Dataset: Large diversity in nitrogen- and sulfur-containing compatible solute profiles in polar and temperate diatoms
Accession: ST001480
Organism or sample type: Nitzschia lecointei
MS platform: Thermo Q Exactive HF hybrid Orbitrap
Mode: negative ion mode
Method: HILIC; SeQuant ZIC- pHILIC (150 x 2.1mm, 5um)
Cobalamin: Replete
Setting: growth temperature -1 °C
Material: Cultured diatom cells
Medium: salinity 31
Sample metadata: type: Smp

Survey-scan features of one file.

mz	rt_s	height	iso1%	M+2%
171.067	633	5.0e5	-	-
107.043	633	4.3e5	-	-
147.067	633	2.7e5	-	-
90.009	633	2.5e5	-	-
189.077	633	2.5e5	-	-
149.046	633	1.5e5	-	-
115.039	633	1.5e5	-	-
389.130	633	1.2e5	-	-
133.059	633	9.1e4	-	-
495.113	633	2.0e5	-	-
488.236	633	8.0e4	-	-
61.027	634	3.0e5	-	-
214.080	634	2.4e5	-	-
120.056	635	5.7e5	-	-
60.979	635	5.3e5	-	-
92.024	635	4.1e5	-	-
197.043	635	3.9e5	-	-
133.051	635	3.0e5	-	-
124.051	635	1.7e5	-	-
373.112	635	1.7e5	-	-
131.070	635	1.7e5	-	-
108.019	635	1.3e5	-	-
137.035	635	1.2e5	-	-
65.013	636	5.3e5	-	-
60.957	636	2.9e5	-	-
451.144	636	1.7e5	-	-
111.055	636	1.7e5	-	-
115.075	636	1.5e5	-	-
101.060	636	1.4e5	-	-
173.082	636	1.1e5	-	-
61.115	637	4.7e5	-	-
60.869	637	4.7e5	-	-
429.162	637	2.1e5	-	-
410.204	637	1.9e5	-	-
141.000	637	1.3e5	-	-
197.030	638	2.2e5	-	-
227.428	638	2.0e5	-	-
72.992	638	1.2e5	-	-
170.996	638	1.0e5	-	-
132.056	639	6.8e5	-	-
